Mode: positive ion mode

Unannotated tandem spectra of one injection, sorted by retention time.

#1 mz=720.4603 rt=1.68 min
MZ, RA [%]
245.2287, 5
263.2362, 14
264.2399, 2
337.2733, 6
439.2252, 6
457.2231, 4
457.2331, 4
599.5039, 19
600.5105, 14
600.5367, 4
601.5012, 3
601.5189, 3
602.5148, 11
603.4913, 1
621.4822, 29
622.4909, 12
623.4667, 1
623.4926, 2
700.4761, 1
717.5230, 2
718.5286, 1
720.4670, 100

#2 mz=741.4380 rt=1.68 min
MZ, RA [%]
225.1324, 4
305.2499, 4
461.2043, 73
462.2083, 17
463.2111, 4
741.4471, 100

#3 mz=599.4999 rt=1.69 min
MZ, RA [%]
199.1093, 5
226.9493, 8
232.9084, 6
239.9769, 4
256.2336, 6
279.1658, 4
295.9173, 4
319.2596, 7
327.2824, 7
362.8968, 7
398.8320, 4
398.9665, 4
415.2456, 9
432.8862, 4
455.7298, 4
461.1970, 9
461.2793, 4
463.9397, 4
510.7167, 4
576.7845, 4
589.1254, 5
599.5011, 100

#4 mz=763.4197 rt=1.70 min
MZ, RA [%]
239.2366, 8
263.2373, 6
313.2745, 5
337.2749, 5
350.2716, 8
461.2052, 9
575.5065, 100
575.5599, 7
576.5093, 78
577.5124, 23
578.5051, 7
760.5132, 17
761.5203, 16
761.5489, 9

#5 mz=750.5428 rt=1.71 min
MZ, RA [%]
320.2546, 1
496.3255, 1
588.4934, 1
750.5501, 100

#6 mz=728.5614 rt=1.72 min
MZ, RA [%]
259.2410, 12
272.2587, 16
276.2690, 100
277.2724, 26
294.2805, 9
338.3081, 4
368.3172, 6
530.4965, 15
531.4966, 7
532.5076, 5
548.5061, 52
549.5078, 21
550.5109, 4
566.5214, 4
710.5597, 74
710.6100, 6
711.5575, 35
712.5654, 10

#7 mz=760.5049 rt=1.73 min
MZ, RA [%]
239.2373, 5
263.2359, 6
313.2744, 5
337.2725, 7
350.2686, 6
575.5049, 100
576.5089, 44
577.5133, 8

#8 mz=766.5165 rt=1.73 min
MZ, RA [%]
221.2279, 1
226.9521, 3
239.2272, 1
313.2760, 1
314.2802, 1
385.8367, 1
483.1889, 1
575.5045, 5
576.4979, 3
577.5117, 2
578.5135, 3
672.1624, 1
750.5532, 1
751.5428, 1
756.4734, 1
763.4293, 1
763.5326, 1
763.5718, 1
763.5930, 1
764.5234, 1
764.5530, 1
766.5251, 100

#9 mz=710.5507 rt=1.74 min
MZ, RA [%]
226.9515, 4
263.2401, 12
276.2694, 37
277.2733, 4
337.2689, 9
337.2883, 4
417.2383, 6
530.4926, 4
530.5075, 4
599.5042, 100
600.5127, 16
697.4906, 7
710.5530, 36

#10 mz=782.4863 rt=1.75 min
MZ, RA [%]
207.9988, 100
575.5036, 18
575.5291, 6
576.5076, 8
597.4861, 9
598.4920, 4
780.5488, 7
782.4953, 76

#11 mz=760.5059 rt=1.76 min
MZ, RA [%]
239.2374, 5
263.2373, 5
313.2745, 6
337.2739, 4
350.2701, 5
575.5056, 100
576.5087, 41
577.5099, 8

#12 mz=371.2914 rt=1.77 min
MZ, RA [%]
201.1635, 34
204.9235, 14
215.1789, 26
223.2043, 25
225.2168, 15
227.1715, 14
229.1957, 41
237.1727, 15
238.9063, 17
245.1523, 16
255.0099, 18
255.1973, 24
255.2065, 25
268.2710, 22
269.1880, 18
273.1775, 24
285.9244, 23
302.2098, 14
330.9067, 17
353.2855, 68
354.2910, 45
371.2928, 100

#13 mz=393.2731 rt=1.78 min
MZ, RA [%]
195.1223, 30
198.9570, 4
205.1065, 4
211.1490, 4
219.1202, 4
223.1472, 9
233.2265, 4
235.1478, 11
236.1528, 6
249.1549, 6
249.1647, 6
250.1691, 8
251.1797, 9
263.1793, 4
267.1749, 6
268.1807, 3
279.2173, 5
375.3056, 42
375.3380, 7
376.3058, 11
376.3175, 9
393.2782, 100

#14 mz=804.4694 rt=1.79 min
MZ, RA [%]
226.9619, 5
393.2780, 30
394.2784, 9
433.3110, 27
434.3122, 4
435.3204, 23
435.3558, 5
437.2017, 17
461.2053, 29
462.2043, 7
717.4448, 100
717.5566, 5
718.4457, 36
719.4477, 6
719.4618, 5
738.5524, 5
739.4339, 5
801.5743, 5
802.5048, 5
802.5845, 8
802.6039, 5
804.4803, 90

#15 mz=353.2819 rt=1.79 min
MZ, RA [%]
195.1190, 33
207.1868, 22
213.1654, 32
214.2508, 26
214.9145, 29
216.9277, 28
220.9322, 22
224.9389, 29
231.9936, 29
236.8781, 31
241.1879, 27
243.8938, 22
253.1969, 24
265.1435, 31
268.9132, 28
280.8924, 24
283.2474, 23
284.3305, 30
289.1779, 27
291.1702, 28
324.0312, 28
338.3395, 100

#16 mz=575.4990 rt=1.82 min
MZ, RA [%]
205.0747, 5
220.9436, 5
226.9519, 11
229.1419, 5
233.1772, 4
239.2448, 5
272.9583, 5
284.1214, 5
297.1510, 5
313.2652, 5
318.7939, 6
330.8299, 10
336.7990, 6
336.8169, 7
398.8320, 7
408.3253, 5
428.9014, 4
437.1891, 7
444.8086, 5
535.2379, 5
562.4520, 5
575.5016, 100

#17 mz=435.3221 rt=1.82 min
MZ, RA [%]
211.0363, 4
214.0884, 17
215.0896, 4
228.8681, 5
239.1465, 19
258.1497, 5
288.9255, 4
299.9441, 5
305.1333, 10
322.9596, 6
330.8844, 5
338.9394, 16
343.9111, 5
367.0629, 8
369.8556, 4
378.7581, 5
386.0231, 4
399.1622, 4
408.3300, 8
419.2237, 5
433.3063, 39
435.3219, 100

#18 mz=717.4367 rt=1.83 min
MZ, RA [%]
226.9528, 4
264.2690, 7
265.2670, 2
437.2039, 32
437.2293, 2
438.2035, 7
461.2051, 46
461.2649, 2
462.2098, 11
462.2318, 3
463.2153, 3
536.5078, 2
599.5024, 10
600.5087, 9
601.5056, 3
601.5214, 4
602.5283, 2
698.5579, 2
717.4443, 100

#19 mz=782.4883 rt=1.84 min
MZ, RA [%]
207.9991, 13
437.2015, 15
461.2061, 5
483.1813, 7
734.4101, 4
739.4283, 65
740.4238, 19
780.5562, 100
780.6091, 8
782.4842, 8

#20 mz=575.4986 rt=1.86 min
MZ, RA [%]
226.9513, 13
229.1068, 4
239.2329, 4
259.0323, 3
265.1161, 4
279.2195, 3
288.9142, 5
291.0396, 3
297.3040, 3
306.8527, 4
363.8160, 3
437.1800, 5
441.8784, 4
461.2094, 8
462.2021, 5
489.8047, 3
506.2224, 4
528.7988, 5
572.4307, 4
573.5298, 4
573.5484, 4
575.5037, 100

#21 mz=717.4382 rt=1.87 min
MZ, RA [%]
226.9535, 3
263.2399, 3
437.2044, 28
438.1917, 3
438.2106, 7
461.1772, 4
461.2046, 54
462.2075, 9
599.5076, 8
600.5051, 4
601.5190, 23
602.4969, 3
602.5234, 11
615.4976, 3
717.4418, 100

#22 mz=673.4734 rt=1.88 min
MZ, RA [%]
198.9578, 16
226.9558, 14
241.1166, 10
264.2718, 10
271.1596, 10
294.9421, 15
313.0160, 10
336.9377, 10
348.8885, 11
362.8210, 11
371.1197, 10
371.1492, 11
437.2059, 28
477.2894, 11
561.4813, 21
575.4955, 100
575.5474, 17
576.4860, 22
576.5159, 41
576.5357, 17
626.0464, 13
650.5776, 12

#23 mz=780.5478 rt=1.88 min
MZ, RA [%]
200.9537, 2
207.9983, 3
220.9356, 2
226.9526, 3
437.2016, 7
437.2263, 2
499.1685, 2
523.1760, 4
575.5103, 2
597.4878, 1
599.5019, 1
733.4062, 4
733.4615, 1
734.4025, 1
734.4225, 2
734.4409, 2
737.3752, 1
739.4269, 16
740.4148, 2
741.4193, 1
778.5321, 2
780.5538, 100

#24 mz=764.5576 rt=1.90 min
MZ, RA [%]
226.9505, 2
334.2706, 1
496.3270, 1
506.3169, 1
576.5102, 1
584.5099, 1
585.5068, 1
762.5292, 1
764.5671, 100

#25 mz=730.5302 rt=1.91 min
MZ, RA [%]
198.9535, 2
198.9740, 1
220.9379, 1
226.9516, 3
260.1866, 1
268.9609, 1
276.2644, 3
279.9772, 1
281.9000, 1
288.9463, 1
306.8472, 1
362.2718, 1
409.3188, 1
437.1807, 1
441.0815, 1
449.3132, 1
586.4955, 1
587.4962, 1
613.5242, 1
710.5710, 1
717.4423, 1
730.5383, 100

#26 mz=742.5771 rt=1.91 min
MZ, RA [%]
226.9494, 11
259.2435, 13
262.2527, 7
276.2688, 100
276.2946, 9
277.2701, 27
286.2743, 14
290.2806, 9
294.2802, 19
382.3318, 14
461.2031, 9
463.2184, 7
544.5061, 17
545.5079, 10
562.5222, 57
563.5165, 18
564.5275, 5
580.5322, 5
724.5734, 79
724.6483, 6
725.5751, 49
726.5814, 16

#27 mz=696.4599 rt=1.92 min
MZ, RA [%]
220.9355, 10
226.9525, 40
239.2401, 10
244.9252, 7
272.9455, 17
309.2790, 7
354.2242, 6
357.2726, 6
406.9327, 7
415.2228, 7
430.9074, 8
575.4965, 17
575.5223, 11
575.5609, 8
576.5013, 14
577.5252, 11
597.4871, 29
598.4825, 7
626.8993, 6
647.1096, 7
693.9584, 7
696.4622, 100

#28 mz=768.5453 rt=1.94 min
MZ, RA [%]
226.9518, 7
288.9223, 1
294.9553, 1
764.5656, 4
765.5651, 34
766.5329, 2
766.5717, 23
768.5552, 100

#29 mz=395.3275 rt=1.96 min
MZ, RA [%]
195.1238, 63
196.1255, 24
198.1342, 20
209.1326, 23
211.1466, 28
213.1637, 20
215.1407, 21
223.1479, 32
236.1563, 22
251.1819, 26
253.1938, 100
254.1966, 32
269.1841, 47
271.2059, 20
293.2377, 33
307.2425, 35
311.2410, 48
325.2548, 31
377.3214, 64
378.3232, 29
393.2959, 22
395.3322, 94

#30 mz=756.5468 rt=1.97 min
MZ, RA [%]
220.9379, 1
226.9495, 6
226.9665, 1
236.9559, 1
279.9413, 1
288.9171, 1
429.3238, 1
439.2142, 2
557.2418, 2
575.3912, 2
575.5085, 5
579.5421, 2
581.8876, 1
604.8454, 2
665.8510, 1
701.7024, 1
718.5861, 1
753.5690, 3
754.2120, 1
754.5680, 3
754.5950, 1
756.5510, 100

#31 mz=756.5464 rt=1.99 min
MZ, RA [%]
198.9573, 3
204.9531, 1
220.9378, 2
226.9385, 1
226.9516, 7
227.1265, 1
284.9603, 2
374.1110, 1
377.3221, 1
429.3219, 2
441.2987, 1
462.2065, 1
494.3075, 1
504.2495, 2
505.8772, 1
565.3032, 2
575.5214, 3
657.5660, 1
753.5735, 3
754.5407, 1
754.5808, 2
756.5542, 100

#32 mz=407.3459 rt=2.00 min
MZ, RA [%]
195.1221, 60
201.9541, 13
204.9630, 12
220.9414, 13
226.9517, 24
227.0238, 14
256.9350, 13
267.1789, 15
270.9504, 12
272.9447, 31
273.9547, 16
276.7744, 13
289.1181, 12
296.9426, 12
305.1790, 16
339.1471, 13
351.2256, 12
357.2616, 13
362.9814, 12
377.2819, 15
388.9129, 13
407.3513, 100

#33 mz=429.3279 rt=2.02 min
MZ, RA [%]
211.1275, 6
211.1453, 6
216.9345, 7
221.2236, 8
226.9513, 100
239.1453, 7
243.1508, 8
263.8415, 6
279.9490, 7
294.9464, 7
301.1038, 7
302.1859, 6
309.2681, 8
314.9229, 7
331.9148, 14
333.8846, 6
361.0504, 6
374.8862, 7
379.9955, 8
384.8120, 7
387.7635, 9
415.2557, 10

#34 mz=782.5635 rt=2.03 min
MZ, RA [%]
325.2129, 1
439.2226, 1
461.2099, 1
502.3304, 2
504.2483, 1
520.3364, 1
521.3463, 1
599.5068, 1
779.5755, 1
780.5883, 1
782.5723, 100

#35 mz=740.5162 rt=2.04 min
MZ, RA [%]
263.2380, 12
306.2798, 9
337.2737, 7
599.5041, 100
600.5085, 48
601.5104, 9
740.5247, 50

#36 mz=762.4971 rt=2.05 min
MZ, RA [%]
226.9523, 2
245.2227, 3
263.2368, 7
264.2441, 1
439.2237, 6
440.2339, 2
457.2296, 3
599.5035, 29
599.5687, 2
600.5113, 13
601.4991, 1
621.4877, 23
621.5436, 2
621.5756, 2
622.4909, 9
622.5139, 2
623.4902, 2
639.4891, 2
719.4535, 3
720.4622, 2
760.5244, 1
762.5052, 100

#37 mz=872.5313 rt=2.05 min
MZ, RA [%]
465.2394, 4
599.5058, 23
600.5037, 9
621.4844, 62
622.4897, 30
745.4802, 45
746.4846, 26
747.4751, 4
747.4929, 4
804.5537, 94
805.5521, 42
806.5562, 9
872.5417, 100

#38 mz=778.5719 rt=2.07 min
MZ, RA [%]
337.2740, 1
502.3300, 7
520.3397, 6
599.5054, 3
778.5807, 100

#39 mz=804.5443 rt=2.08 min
MZ, RA [%]
245.2280, 2
263.2386, 6
465.2381, 10
466.2410, 3
502.3311, 3
599.5065, 32
600.5103, 16
601.5118, 4
621.4863, 46
621.5681, 2
622.4904, 25
623.4925, 5
745.4841, 14
746.4805, 7
747.4792, 2
804.5535, 100

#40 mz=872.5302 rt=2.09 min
MZ, RA [%]
465.2391, 6
599.5053, 37
600.5098, 12
621.4855, 95
622.4877, 43
623.4891, 10
745.4805, 71
746.4841, 30
747.4816, 7
804.5528, 98
804.6427, 4
805.5541, 45
806.5528, 15
872.5384, 100

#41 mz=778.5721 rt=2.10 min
MZ, RA [%]
337.2768, 1
348.2890, 1
496.3209, 1
502.3289, 4
520.3380, 6
599.5040, 3
778.5814, 100

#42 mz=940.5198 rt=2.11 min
MZ, RA [%]
445.0669, 4
465.2338, 8
502.3265, 8
599.5076, 17
600.5028, 9
621.4821, 53
622.4854, 21
745.4792, 50
745.5264, 10
746.4758, 30
746.5156, 5
747.4890, 14
778.5867, 15
784.4874, 6
785.4764, 5
804.5565, 100
804.6328, 4
805.5576, 65
806.5631, 13
872.5455, 16
873.5442, 4
940.5268, 47

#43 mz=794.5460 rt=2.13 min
MZ, RA [%]
226.9546, 5
465.2502, 3
502.3361, 5
599.4995, 14
600.4998, 7
621.4838, 37
622.4903, 13
745.4712, 10
746.4813, 6
778.5818, 22
779.5809, 14
780.5834, 5
782.5729, 55
782.6145, 7
782.6477, 4
782.6807, 4
783.5720, 32
784.4865, 14
784.5760, 10
785.4799, 9
792.5484, 4
794.5551, 100

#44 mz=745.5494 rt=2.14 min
MZ, RA [%]
204.9619, 2
220.9414, 2
226.9484, 6
263.2313, 2
264.2668, 4
265.9343, 1
316.9381, 2
362.9142, 2
382.9195, 2
411.3283, 2
468.3209, 2
529.8083, 2
600.5026, 3
601.5112, 10
602.5895, 1
621.4736, 2
621.4988, 2
742.5250, 3
742.5551, 3
743.5289, 7
743.5670, 2
745.5555, 100

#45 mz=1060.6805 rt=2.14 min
MZ, RA [%]
621.4870, 8
638.6083, 100
638.6738, 5
639.6113, 43
640.6094, 9
640.6321, 6
745.4832, 5
778.5738, 4
804.5516, 22
805.5560, 11
898.6374, 22
899.6318, 7

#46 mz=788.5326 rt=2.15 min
MZ, RA [%]
267.2646, 5
341.3044, 4
350.2650, 5
603.5361, 47
604.5385, 20
604.5789, 4
605.5500, 5
621.4951, 5
778.5813, 8
784.5724, 25
785.5795, 100
785.7059, 5
786.5847, 33
786.6381, 4

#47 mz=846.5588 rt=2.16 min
MZ, RA [%]
226.9498, 7
226.9614, 6
247.0752, 7
247.0809, 8
621.4908, 11
622.4966, 5
663.4945, 10
664.5047, 5
778.5764, 100
778.6433, 7
778.6876, 7
779.5779, 39
780.5895, 12
780.5963, 12
804.5347, 5
804.5619, 17
805.5343, 6
805.5639, 11
826.6313, 9
827.6230, 7
844.6148, 9
846.5662, 25

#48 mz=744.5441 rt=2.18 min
MZ, RA [%]
226.9506, 9
252.2703, 4
264.2693, 13
264.2982, 2
267.9239, 2
282.2793, 3
282.2828, 5
322.8612, 2
335.2197, 3
356.8365, 2
564.5687, 2
565.5393, 4
599.4994, 4
600.5114, 7
601.5200, 4
621.4814, 4
726.5927, 8
727.5947, 5
741.5201, 6
742.5150, 3
742.5356, 5
744.5516, 100

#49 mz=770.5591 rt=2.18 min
MZ, RA [%]
198.9658, 2
216.9254, 2
226.9512, 15
226.9756, 2
267.9316, 3
288.9272, 2
330.9139, 2
449.9542, 2
456.8007, 2
599.5012, 13
600.5111, 8
600.5506, 2
601.5360, 2
615.8734, 2
622.4866, 4
666.9344, 2
767.5905, 10
768.5297, 4
768.5587, 11
768.6033, 6
768.6270, 3
770.5702, 100

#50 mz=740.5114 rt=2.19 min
MZ, RA [%]
199.1500, 10
226.9525, 22
232.9062, 8
263.2377, 28
264.2707, 23
306.2778, 11
425.3004, 12
441.3148, 8
465.2505, 11
482.8203, 8
495.2337, 8
498.3335, 8
538.8990, 8
544.8734, 8
546.5311, 9
564.5336, 8
599.5092, 100
599.5706, 8
600.4771, 15
600.5076, 68
600.5493, 12
738.4956, 8

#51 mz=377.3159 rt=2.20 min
MZ, RA [%]
195.1361, 2
195.1489, 2
197.1312, 4
199.1479, 3
209.1338, 4
213.1587, 2
214.1836, 1
223.1609, 2
237.1492, 2
237.1673, 3
237.1963, 2
238.1710, 2
239.1738, 2
248.9188, 2
249.1536, 3
250.1657, 3
251.1815, 13
253.1925, 7
322.9457, 2
337.9704, 3
341.3270, 2
377.3201, 100

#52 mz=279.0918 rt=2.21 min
MZ, RA [%]
194.9971, 12
195.1190, 15
197.0934, 10
201.0460, 100
201.0719, 12
202.9997, 10
203.0346, 12
207.1120, 13
208.8826, 14
209.1349, 12
219.0584, 70
219.1996, 12
220.0571, 17
220.0685, 12
221.0643, 12
221.9688, 11
226.9893, 13
237.9089, 10
248.2015, 13
250.1855, 15
259.1777, 15
259.2057, 10

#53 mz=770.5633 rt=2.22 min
MZ, RA [%]
200.9536, 2
226.9518, 13
258.1119, 2
288.9246, 4
362.8827, 2
430.9058, 2
482.0070, 2
548.8773, 2
566.8804, 2
599.5060, 5
599.5389, 3
600.5084, 2
637.8071, 2
700.8000, 3
766.5894, 2
767.5591, 3
767.5928, 10
767.8400, 2
768.5483, 9
768.5883, 9
768.6347, 2
770.5703, 100

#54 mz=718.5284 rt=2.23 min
MZ, RA [%]
226.9515, 9
263.2378, 9
575.5017, 12
576.5053, 5
603.5365, 100
603.5818, 8
604.5373, 46
605.5452, 12

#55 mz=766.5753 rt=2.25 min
MZ, RA [%]
220.9340, 11
226.9530, 85
250.9124, 7
263.2322, 13
385.2919, 17
430.9060, 8
444.8705, 8
445.9593, 7
463.8903, 7
465.2299, 11
516.6984, 8
536.8009, 8
599.5059, 35
652.8209, 7
654.7976, 7
699.1218, 7
763.5020, 12
763.6041, 14
763.6439, 8
764.5596, 13
764.5917, 8
766.5757, 100

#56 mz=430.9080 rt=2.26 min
MZ, RA [%]
204.9542, 8
220.9323, 10
226.9514, 100
226.9759, 10
233.0768, 8
238.8992, 12
270.9731, 8
294.8728, 15
294.9101, 12
312.8996, 8
313.2506, 8
328.9354, 10
329.8188, 8
347.1865, 9
364.9352, 8
385.2983, 17
386.3010, 9
404.8189, 8
412.3690, 9
415.2514, 12
429.3582, 11
429.3727, 11

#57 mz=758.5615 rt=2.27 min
MZ, RA [%]
216.9209, 2
226.9533, 9
232.9062, 1
281.9071, 2
288.9200, 1
301.2101, 3
321.2240, 2
325.1996, 2
325.2147, 2
385.3015, 2
385.3116, 2
415.2245, 1
415.2475, 1
416.2265, 1
439.2213, 4
461.2004, 2
480.2535, 3
504.2299, 1
527.2253, 1
575.5046, 2
738.5912, 2
758.5718, 100

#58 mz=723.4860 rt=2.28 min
MZ, RA [%]
200.9505, 7
220.9414, 5
226.9558, 14
263.2372, 5
267.2628, 5
288.9229, 4
385.3111, 11
427.3147, 4
461.2831, 4
481.8544, 5
521.2668, 6
603.5172, 9
603.5391, 21
604.5427, 9
605.5446, 20
606.5495, 5
620.1955, 5
621.4767, 5
625.5154, 11
626.5242, 5
657.2432, 4
723.4954, 100

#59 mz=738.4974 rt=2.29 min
MZ, RA [%]
226.9501, 3
239.2331, 4
239.2718, 2
245.2242, 2
263.2224, 2
263.2362, 6
415.2214, 3
433.2361, 3
439.2259, 4
440.2193, 3
502.3228, 2
575.5060, 30
575.5394, 3
576.5087, 9
597.4819, 20
598.4839, 8
599.4976, 6
615.4933, 2
616.5137, 2
695.4742, 5
696.4711, 2
738.5042, 100

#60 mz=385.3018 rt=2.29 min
MZ, RA [%]
209.0685, 4
219.1698, 12
220.9368, 4
225.0860, 4
233.9236, 4
245.2247, 5
245.2281, 9
245.2327, 6
247.9918, 4
254.9000, 4
286.9254, 5
303.3050, 4
303.3233, 4
309.2870, 4
321.3145, 6
326.2368, 4
334.0833, 5
340.0950, 4
359.8241, 5
368.3940, 7
370.4241, 4
385.3066, 100
